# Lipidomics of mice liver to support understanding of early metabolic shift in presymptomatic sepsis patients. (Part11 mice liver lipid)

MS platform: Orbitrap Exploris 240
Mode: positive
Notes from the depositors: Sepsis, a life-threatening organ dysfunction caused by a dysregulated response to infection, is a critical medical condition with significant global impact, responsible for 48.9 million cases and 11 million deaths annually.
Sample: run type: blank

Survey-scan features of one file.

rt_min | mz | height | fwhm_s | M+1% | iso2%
16.32 | 720.539 | 1.5e5 | 10 | - | -
16.32 | 782.081 | 1.4e5 | 9 | - | -
16.32 | 646.474 | 1.2e5 | 25 | - | -
16.32 | 790.588 | 9.7e4 | 24 | - | -
16.32 | 743.546 | 9.7e4 | 6 | - | -
16.32 | 535.335 | 9.5e4 | 24 | - | -
16.34 | 759.900 | 1.6e5 | 7 | - | -
16.34 | 801.586 | 1.6e5 | 4 | - | -
16.34 | 840.124 | 1.5e5 | 3 | - | -
16.34 | 718.531 | 1.4e5 | 7 | - | -
16.34 | 521.327 | 1.3e5 | 34 | - | -
16.34 | 701.862 | 1.2e5 | 3 | - | -
16.34 | 628.385 | 9.7e4 | 35 | - | -
16.34 | 672.491 | 9.2e4 | 12 | - | -
16.34 | 856.304 | 8.8e4 | 22 | 137 | -
16.34 | 629.196 | 8.4e4 | 84 | - | -
16.34 | 615.488 | 7.7e4 | 296 | - | -
16.34 | 321.264 | 7.5e4 | 100 | - | -
16.34 | 579.362 | 7.3e4 | 4 | - | -
16.35 | 811.100 | 2.1e5 | 3 | - | -
16.35 | 764.571 | 1.9e5 | 5 | 44 | -
16.35 | 964.710 | 1.8e5 | 7 | - | -
16.35 | 616.463 | 1.7e5 | 456 | - | -
16.35 | 690.500 | 1.4e5 | 12 | 62 | -
16.35 | 739.886 | 1.4e5 | 9 | - | -
16.35 | 543.340 | 1.3e5 | 10 | - | -
16.35 | 681.846 | 1.1e5 | 6 | - | -
16.35 | 382.316 | 1.1e5 | 228 | - | -
16.35 | 837.293 | 1.1e5 | 8 | - | -
16.35 | 849.519 | 1.0e5 | 154 | - | -
16.35 | 1072.293 | 1.0e5 | 7 | - | -
16.35 | 721.207 | 9.7e4 | 41 | - | -
16.35 | 560.872 | 8.4e4 | 92 | - | -
16.35 | 584.438 | 7.5e4 | 36 | - | -
16.35 | 327.008 | 7.1e4 | 10 | - | -
16.35 | 485.388 | 6.7e4 | 10 | - | -
16.35 | 670.242 | 6.2e4 | 127 | - | -
16.35 | 497.424 | 5.9e4 | 11 | - | -
16.36 | 832.610 | 2.1e5 | 4 | - | -
16.36 | 892.542 | 1.9e5 | 27 | - | -
16.36 | 767.065 | 1.8e5 | 6 | - | -
16.36 | 644.494 | 1.7e5 | 8 | - | -
16.36 | 533.280 | 1.7e5 | 16 | - | -
16.36 | 426.343 | 1.6e5 | 454 | - | -
16.36 | 792.085 | 1.6e5 | 5 | 82 | -
16.36 | 740.553 | 1.6e5 | 5 | - | -
16.36 | 869.146 | 1.6e5 | 11 | - | -
16.36 | 798.262 | 1.5e5 | 7 | 88 | -
16.36 | 892.713 | 1.4e5 | 3 | - | -
16.36 | 818.594 | 1.4e5 | 6 | - | -
16.36 | 520.333 | 1.4e5 | 12 | - | -
16.36 | 985.230 | 1.3e5 | 7 | - | -
16.36 | 1043.771 | 1.3e5 | 7 | - | -
16.36 | 733.801 | 1.3e5 | 3 | - | -
16.36 | 789.079 | 1.3e5 | 6 | - | -
16.36 | 662.832 | 1.2e5 | 7 | - | -
16.36 | 731.535 | 1.2e5 | 11 | - | -
16.36 | 227.449 | 1.2e5 | 4 | - | -
16.36 | 636.479 | 1.2e5 | 10 | - | -
16.36 | 851.784 | 1.1e5 | 5 | - | -
16.36 | 796.084 | 1.1e5 | 9 | 83 | -
16.36 | 280.890 | 1.1e5 | 24 | - | -
16.36 | 695.518 | 1.0e5 | 4 | - | -
16.36 | 832.504 | 9.4e4 | 41 | - | -
16.36 | 706.525 | 9.3e4 | 7 | - | -
16.36 | 301.142 | 9.0e4 | 61 | - | -
16.36 | 688.520 | 7.6e4 | 57 | - | -
16.37 | 898.166 | 2.1e5 | 4 | - | -
16.37 | 776.570 | 1.7e5 | 2 | - | -
16.37 | 745.546 | 1.7e5 | 6 | - | -
16.37 | 781.582 | 1.7e5 | 16 | - | -
16.37 | 720.873 | 1.6e5 | 10 | - | -
16.37 | 701.192 | 1.6e5 | 4 | - | -
16.37 | 682.514 | 1.4e5 | 7 | - | -
16.37 | 600.468 | 1.3e5 | 456 | - | -
16.37 | 327.201 | 1.3e5 | 10 | - | -
16.37 | 396.332 | 1.3e5 | 204 | - | -
16.37 | 704.518 | 1.3e5 | 8 | - | -
16.37 | 638.656 | 1.3e5 | 5 | - | -
16.37 | 499.314 | 1.2e5 | 9 | - | -
16.37 | 978.762 | 1.1e5 | 4 | - | -
16.37 | 587.367 | 9.6e4 | 9 | - | -
16.37 | 573.359 | 9.6e4 | 9 | - | -
16.37 | 890.816 | 9.6e4 | 14 | - | -
16.37 | 610.625 | 9.3e4 | 8 | - | -
16.37 | 656.401 | 8.8e4 | 62 | - | -
16.37 | 665.460 | 8.4e4 | 10 | - | -
16.37 | 227.175 | 8.4e4 | 58 | - | -
16.37 | 797.084 | 8.4e4 | 5 | - | -
16.37 | 540.411 | 8.1e4 | 98 | - | -
16.37 | 287.200 | 7.1e4 | 55 | - | -
16.38 | 817.668 | 2.1e5 | 7 | 54 | -
16.38 | 558.422 | 1.9e5 | 320 | - | -
16.38 | 700.427 | 1.4e5 | 30 | - | -
16.38 | 666.002 | 1.1e5 | 7 | - | -
16.38 | 805.493 | 1.1e5 | 30 | - | -
16.38 | 779.246 | 9.9e4 | 10 | - | -
16.38 | 835.618 | 9.8e4 | 9 | - | -
16.39 | 838.785 | 2.0e5 | 7 | 67 | -
16.39 | 878.816 | 1.8e5 | 9 | 37 | -
16.39 | 740.220 | 1.7e5 | 9 | - | -
16.39 | 744.652 | 1.4e5 | 14 | - | -
16.39 | 843.683 | 1.0e5 | 6 | 64 | -
16.39 | 305.303 | 8.0e4 | 43 | - | -
16.39 | 614.409 | 6.9e4 | 195 | - | -
16.40 | 609.381 | 8.2e4 | 40 | - | -
16.40 | 282.905 | 6.2e4 | 17 | - | -
16.40 | 436.400 | 4.7e4 | 5 | - | -
16.41 | 827.710 | 1.9e5 | 7 | 58 | -
16.41 | 904.832 | 1.7e5 | 7 | - | -
16.41 | 685.205 | 6.8e4 | 167 | - | -
16.41 | 864.801 | 6.8e4 | 5 | - | -
16.41 | 821.602 | 4.9e4 | 3 | - | -
16.42 | 607.960 | 6.2e4 | 11 | - | -
16.42 | 513.322 | 4.9e4 | 4 | - | -
16.43 | 921.731 | 1.7e5 | 5 | 59 | -
16.43 | 869.699 | 1.4e5 | 6 | 54 | -
16.43 | 916.832 | 1.2e5 | 5 | 61 | -
16.43 | 760.552 | 7.3e4 | 6 | - | -
16.43 | 300.202 | 5.3e4 | 8 | - | -
16.45 | 956.864 | 1.7e5 | 5 | 66 | 27
16.45 | 875.987 | 6.3e4 | 17 | - | -
16.45 | 943.852 | 5.1e4 | 4 | - | -
16.46 | 797.929 | 7.9e4 | 30 | - | -
16.46 | 749.549 | 7.8e4 | 6 | - | -
16.46 | 765.060 | 6.3e4 | 7 | - | -
16.46 | 550.843 | 5.6e4 | 14 | - | -
16.46 | 726.532 | 5.5e4 | 11 | - | -
16.46 | 914.347 | 5.1e4 | 23 | - | -
16.47 | 791.589 | 7.7e4 | 12 | - | -
16.47 | 760.056 | 6.1e4 | 6 | - | -
16.48 | 701.860 | 8.5e4 | 28 | - | -
16.48 | 699.514 | 5.9e4 | 5 | - | -
16.48 | 769.563 | 5.7e4 | 3 | - | -
16.49 | 705.520 | 6.1e4 | 10 | - | -
16.49 | 754.552 | 5.7e4 | 25 | - | -
16.50 | 702.214 | 8.2e4 | 63 | - | -
16.50 | 972.722 | 6.1e4 | 7 | - | -
16.50 | 673.495 | 5.5e4 | 7 | - | -
16.50 | 585.443 | 5.4e4 | 5 | - | -
16.51 | 779.580 | 9.2e4 | 5 | - | -
16.51 | 692.838 | 5.2e4 | 7 | - | -
16.51 | 1090.741 | 5.0e4 | 9 | - | -
16.51 | 785.579 | 5.0e4 | 7 | - | -
16.51 | 755.222 | 4.8e4 | 7 | - | -
16.51 | 690.269 | 4.7e4 | 7 | - | -
16.52 | 831.684 | 1.6e5 | 8 | 57 | -
16.52 | 914.679 | 7.5e4 | 24 | - | -
16.52 | 764.783 | 7.5e4 | 3 | - | -
16.52 | 817.276 | 7.5e4 | 27 | - | -
16.52 | 658.477 | 5.0e4 | 7 | - | -
16.52 | 262.916 | 4.6e4 | 13 | - | -
16.53 | 991.734 | 5.9e4 | 9 | - | -
16.53 | 840.624 | 5.6e4 | 9 | - | -
16.54 | 682.515 | 7.9e4 | 18 | - | -
16.54 | 762.560 | 6.5e4 | 24 | - | -
16.54 | 557.348 | 6.4e4 | 4 | - | -
16.54 | 469.295 | 5.9e4 | 5 | - | -
16.54 | 876.639 | 5.4e4 | 8 | - | -
16.54 | 875.318 | 5.3e4 | 5 | - | -
16.55 | 841.726 | 1.2e5 | 8 | 60 | -
16.55 | 862.786 | 9.4e4 | 7 | 81 | -
16.55 | 724.537 | 8.2e4 | 29 | - | -
16.55 | 857.699 | 6.0e4 | 5 | - | -
16.55 | 1024.621 | 5.8e4 | 24 | - | -
16.55 | 418.880 | 5.6e4 | 18 | - | -
16.55 | 301.148 | 5.3e4 | 5 | - | -
16.55 | 485.388 | 5.3e4 | 11 | - | -
16.55 | 559.425 | 5.1e4 | 11 | - | -
16.55 | 765.226 | 5.0e4 | 10 | - | -
16.57 | 543.842 | 7.4e4 | 42 | - | -
16.57 | 701.408 | 6.9e4 | 22 | - | -
16.57 | 867.740 | 6.4e4 | 5 | - | -
16.57 | 427.267 | 5.9e4 | 26 | - | -
16.57 | 718.530 | 5.8e4 | 7 | - | -
16.58 | 954.834 | 7.9e4 | 7 | - | -
16.58 | 820.603 | 6.9e4 | 12 | - | -
16.58 | 959.788 | 6.1e4 | 3 | - | -
16.59 | 1130.334 | 4.8e4 | 9 | - | -
16.60 | 784.574 | 5.2e4 | 6 | - | -
16.61 | 1014.752 | 5.9e4 | 11 | - | -
16.61 | 934.028 | 4.9e4 | 9 | - | -
16.62 | 569.434 | 1.0e5 | 26 | - | -
16.62 | 832.607 | 7.6e4 | 26 | - | -
16.62 | 755.554 | 5.4e4 | 5 | - | -
16.62 | 865.529 | 4.9e4 | 7 | - | -
16.63 | 766.561 | 5.5e4 | 5 | - | -
16.65 | 840.624 | 7.3e4 | 23 | - | -
16.65 | 792.575 | 7.0e4 | 5 | - | -
16.65 | 656.494 | 6.1e4 | 15 | - | -
16.65 | 859.628 | 4.8e4 | 5 | - | -
16.67 | 387.214 | 8.7e4 | 32 | - | -
16.67 | 801.586 | 7.5e4 | 9 | - | -
16.67 | 746.560 | 6.8e4 | 24 | - | -
16.67 | 775.566 | 6.7e4 | 16 | - | -
16.67 | 491.309 | 5.9e4 | 16 | - | -
16.67 | 363.310 | 5.6e4 | 17 | - | -
16.67 | 972.390 | 5.4e4 | 5 | - | -
16.67 | 868.823 | 5.1e4 | 3 | - | -
16.68 | 871.714 | 1.5e5 | 5 | 60 | -
16.68 | 222.112 | 4.9e4 | 15 | - | -
16.68 | 551.345 | 4.6e4 | 5 | - | -
16.69 | 918.849 | 1.3e5 | 6 | 73 | -
16.69 | 892.830 | 1.1e5 | 7 | 78 | -
16.69 | 930.848 | 8.7e4 | 5 | 71 | -
16.69 | 776.573 | 8.1e4 | 30 | - | -
16.69 | 753.556 | 7.9e4 | 4 | - | -
16.69 | 803.590 | 7.4e4 | 25 | - | -
16.69 | 719.535 | 7.1e4 | 26 | - | -
16.69 | 609.881 | 7.0e4 | 7 | - | -
16.69 | 760.057 | 5.6e4 | 7 | - | -
16.70 | 923.746 | 1.9e5 | 5 | 71 | -
16.70 | 944.864 | 1.0e5 | 5 | 70 | -
16.70 | 746.046 | 7.0e4 | 11 | - | -
16.70 | 663.166 | 6.6e4 | 13 | - | -
16.70 | 767.562 | 6.5e4 | 23 | - | -
16.70 | 410.856 | 5.9e4 | 11 | - | -
16.70 | 702.633 | 4.9e4 | 10 | - | -
16.71 | 856.305 | 7.4e4 | 24 | - | -
16.71 | 794.581 | 6.8e4 | 7 | - | -
16.71 | 711.855 | 6.7e4 | 9 | - | -
16.72 | 607.959 | 6.3e4 | 8 | - | -
16.72 | 876.642 | 5.6e4 | 8 | - | -
16.72 | 828.607 | 5.5e4 | 3 | - | -
16.73 | 806.594 | 7.2e4 | 12 | - | -
16.73 | 603.453 | 6.0e4 | 8 | - | -
16.74 | 521.829 | 6.6e4 | 17 | - | -
16.74 | 855.971 | 5.5e4 | 8 | - | -
16.74 | 895.334 | 5.1e4 | 8 | - | -
16.75 | 848.630 | 5.8e4 | 4 | - | -
16.75 | 672.527 | 4.9e4 | 9 | - | -
16.76 | 703.215 | 4.9e4 | 12 | - | -
16.76 | 700.519 | 4.7e4 | 5 | - | -
16.79 | 759.673 | 6.6e4 | 28 | - | -
16.79 | 981.596 | 5.8e4 | 14 | - | -
16.80 | 836.622 | 9.1e4 | 37 | - | -
16.80 | 755.222 | 6.7e4 | 9 | - | -
16.80 | 876.531 | 5.5e4 | 6 | - | -
16.81 | 859.715 | 1.1e5 | 7 | 73 | -
16.81 | 821.603 | 5.9e4 | 5 | - | -
16.82 | 843.742 | 2.1e5 | 8 | 60 | -
16.82 | 728.534 | 6.7e4 | 5 | - | -
16.82 | 550.843 | 6.6e4 | 6 | - | -
16.83 | 864.800 | 1.2e5 | 7 | - | -
16.83 | 527.435 | 1.1e5 | 352 | - | -
16.83 | 612.374 | 6.7e4 | 107 | - | -
16.83 | 775.689 | 6.4e4 | 16 | - | -
16.83 | 556.860 | 6.0e4 | 9 | - | -
16.83 | 675.506 | 5.6e4 | 9 | - | -
16.83 | 865.528 | 5.5e4 | 7 | - | -
16.83 | 861.629 | 5.3e4 | 9 | - | -
16.84 | 662.498 | 1.3e5 | 9 | - | -
16.84 | 920.863 | 1.2e5 | 5 | 54 | -
16.84 | 865.804 | 1.1e5 | 6 | - | -
16.84 | 760.226 | 1.1e5 | 18 | - | -
16.84 | 305.912 | 7.7e4 | 124 | - | -
16.84 | 238.099 | 6.7e4 | 97 | - | -
16.84 | 299.062 | 6.7e4 | 79 | - | -
16.84 | 892.828 | 6.6e4 | 3 | - | -
16.84 | 837.621 | 6.6e4 | 6 | - | -
16.84 | 491.309 | 5.9e4 | 40 | - | -
16.84 | 441.887 | 5.1e4 | 17 | - | -
16.84 | 537.536 | 5.0e4 | 5 | - | -
16.84 | 529.414 | 4.9e4 | 16 | - | -
16.85 | 774.565 | 1.7e5 | 6 | 42 | -
16.85 | 779.247 | 1.2e5 | 8 | - | -
16.85 | 695.022 | 1.1e5 | 8 | - | -
16.85 | 665.461 | 1.1e5 | 8 | - | -
16.85 | 1353.246 | 1.0e5 | 4 | - | -
16.85 | 772.568 | 9.6e4 | 38 | - | -
16.85 | 788.578 | 9.3e4 | 67 | 62 | -
16.85 | 604.456 | 9.2e4 | 30 | - | -
16.85 | 335.279 | 8.9e4 | 360 | - | -
16.85 | 731.741 | 8.4e4 | 3 | - | -
16.85 | 578.437 | 8.3e4 | 22 | 71 | -
16.85 | 414.231 | 8.0e4 | 9 | - | -
16.85 | 705.520 | 7.7e4 | 11 | - | -
16.85 | 796.742 | 7.3e4 | 9 | - | -
16.85 | 766.564 | 7.1e4 | 9 | - | -
16.85 | 482.856 | 6.6e4 | 110 | - | -
16.85 | 469.393 | 6.6e4 | 65 | - | -
16.85 | 239.008 | 6.5e4 | 63 | - | -
16.85 | 740.884 | 6.4e4 | 5 | - | -
16.85 | 993.742 | 6.3e4 | 33 | - | -
16.85 | 554.427 | 6.2e4 | 14 | - | -
16.85 | 565.567 | 6.0e4 | 104 | - | -
16.85 | 653.407 | 5.9e4 | 9 | - | -
16.85 | 898.667 | 5.8e4 | 24 | - | -
16.85 | 212.143 | 5.7e4 | 74 | - | -
16.85 | 500.379 | 5.2e4 | 4 | - | -
16.85 | 492.405 | 5.2e4 | 29 | - | -
16.85 | 784.241 | 5.2e4 | 7 | 154 | -
16.85 | 262.916 | 4.9e4 | 8 | - | -
16.85 | 1188.375 | 4.8e4 | 5 | - | -
16.85 | 770.564 | 4.7e4 | 11 | - | -
16.85 | 800.716 | 4.6e4 | 7 | - | -
16.86 | 717.724 | 1.6e5 | 3 | - | -
16.86 | 674.673 | 1.4e5 | 3 | - | -
16.86 | 796.584 | 1.3e5 | 9 | - | -
16.86 | 658.511 | 1.3e5 | 319 | - | -
16.86 | 419.316 | 1.2e5 | 9 | - | -
16.86 | 672.411 | 1.2e5 | 319 | - | -
16.86 | 760.057 | 1.2e5 | 7 | - | -
16.86 | 408.368 | 1.2e5 | 277 | - | -
16.86 | 762.561 | 1.1e5 | 3 | - | -
16.86 | 687.507 | 1.1e5 | 18 | - | -
16.86 | 425.364 | 8.8e4 | 38 | - | -
16.86 | 636.981 | 8.4e4 | 7 | - | -
16.86 | 749.548 | 8.0e4 | 52 | - | -
16.86 | 1042.769 | 7.4e4 | 18 | 95 | -
16.86 | 786.575 | 7.2e4 | 3 | - | -
16.86 | 585.443 | 7.1e4 | 28 | - | -
16.86 | 810.755 | 7.1e4 | 8 | - | -
16.86 | 541.450 | 6.0e4 | 17 | - | -
16.86 | 413.266 | 5.7e4 | 51 | - | -
16.86 | 328.176 | 5.6e4 | 7 | - | -
16.86 | 534.283 | 5.4e4 | 28 | - | -
16.86 | 603.453 | 5.1e4 | 12 | - | -
16.86 | 1072.795 | 4.9e4 | 9 | - | -
16.87 | 1006.720 | 1.4e5 | 23 | - | -
16.87 | 996.604 | 9.0e4 | 9 | - | -
16.87 | 875.986 | 8.3e4 | 26 | - | -
16.87 | 439.382 | 8.1e4 | 101 | - | -
16.87 | 372.184 | 7.1e4 | 22 | - | -
16.87 | 251.047 | 7.1e4 | 188 | - | -
16.87 | 372.102 | 6.9e4 | 36 | - | -
16.87 | 1040.632 | 6.8e4 | 10 | - | -
16.87 | 557.348 | 6.6e4 | 55 | - | -
16.87 | 672.527 | 5.9e4 | 32 | - | -
16.87 | 934.028 | 5.8e4 | 20 | - | -
16.87 | 629.195 | 5.6e4 | 48 | - | -
16.87 | 279.159 | 4.9e4 | 9 | - | -
16.87 | 466.374 | 4.8e4 | 26 | - | -
16.88 | 801.587 | 1.0e5 | 10 | - | -
16.88 | 380.337 | 7.2e4 | 274 | - | -
16.88 | 682.514 | 6.8e4 | 9 | - | -
16.88 | 788.681 | 6.6e4 | 6 | - | -
16.88 | 329.005 | 4.8e4 | 12 | - | -
16.88 | 587.868 | 4.8e4 | 7 | - | -
16.90 | 803.588 | 7.5e4 | 8 | - | -
16.91 | 261.131 | 5.5e4 | 5 | - | -
16.92 | 559.424 | 4.8e4 | 9 | - | -
16.93 | 769.564 | 7.3e4 | 8 | - | -
16.93 | 309.227 | 5.4e4 | 68 | - | -
16.93 | 571.430 | 4.7e4 | 10 | - | -
16.94 | 1048.803 | 5.1e4 | 9 | - | -
16.94 | 914.679 | 5.0e4 | 3 | - | -
16.95 | 883.772 | 1.6e5 | 5 | 56 | -
16.95 | 904.831 | 1.5e5 | 5 | 58 | -
16.95 | 960.895 | 1.0e5 | 6 | - | -
16.95 | 497.424 | 6.3e4 | 111 | - | -
16.95 | 920.864 | 6.1e4 | 4 | - | -
16.95 | 983.712 | 5.5e4 | 9 | - | -
16.96 | 909.790 | 9.7e4 | 6 | - | -
16.96 | 899.746 | 7.8e4 | 3 | - | -
16.96 | 573.360 | 7.0e4 | 16 | - | -
16.96 | 746.047 | 5.8e4 | 6 | - | -
16.96 | 726.533 | 5.7e4 | 12 | - | -
16.96 | 956.710 | 5.7e4 | 9 | - | -
16.96 | 991.733 | 5.5e4 | 9 | 91 | -
16.96 | 469.296 | 5.1e4 | 15 | - | -
16.97 | 934.879 | 1.4e5 | 5 | 62 | -
16.97 | 799.587 | 8.6e4 | 3 | - | -
16.97 | 663.167 | 5.8e4 | 11 | - | -
16.97 | 719.535 | 5.8e4 | 6 | - | -
16.97 | 340.931 | 5.2e4 | 16 | - | -
16.97 | 615.454 | 4.7e4 | 10 | - | -
16.97 | 229.180 | 4.7e4 | 4 | - | -
16.98 | 659.481 | 5.1e4 | 5 | - | -
16.98 | 756.555 | 5.0e4 | 5 | - | -
16.98 | 322.210 | 4.9e4 | 23 | - | -
16.98 | 551.345 | 4.8e4 | 9 | - | -
16.99 | 847.619 | 1.1e5 | 9 | - | -
16.99 | 643.819 | 6.4e4 | 5 | - | -
16.99 | 1100.814 | 6.2e4 | 7 | - | -
17.00 | 832.609 | 7.7e4 | 8 | - | -
17.00 | 701.409 | 6.3e4 | 34 | - | -
17.00 | 861.630 | 5.4e4 | 11 | - | -
17.02 | 817.944 | 7.6e4 | 15 | 79 | -
17.02 | 791.842 | 4.7e4 | 7 | - | -
17.03 | 952.702 | 4.6e4 | 10 | 132 | -
17.04 | 735.537 | 7.1e4 | 7 | - | -
17.04 | 760.549 | 6.9e4 | 15 | - | -
17.04 | 740.886 | 6.7e4 | 5 | - | -
17.06 | 866.817 | 1.3e5 | 7 | 64 | -
17.06 | 767.065 | 6.3e4 | 3 | 149 | -
17.06 | 1043.771 | 5.6e4 | 6 | - | -
17.06 | 753.217 | 5.0e4 | 7 | - | -
17.07 | 871.772 | 8.2e4 | 7 | 63 | -
17.07 | 643.151 | 8.2e4 | 52 | - | -
17.07 | 735.873 | 6.3e4 | 5 | - | -
17.07 | 838.613 | 6.3e4 | 6 | - | -
17.07 | 568.349 | 5.1e4 | 10 | - | -
17.08 | 922.881 | 1.2e5 | 7 | 46 | -
17.08 | 757.557 | 7.2e4 | 5 | - | -
17.08 | 301.142 | 7.1e4 | 103 | - | -
17.09 | 794.580 | 8.1e4 | 9 | - | -
17.09 | 617.385 | 5.6e4 | 11 | - | -
17.09 | 837.622 | 4.9e4 | 8 | - | -
17.10 | 576.535 | 5.2e4 | 13 | - | -
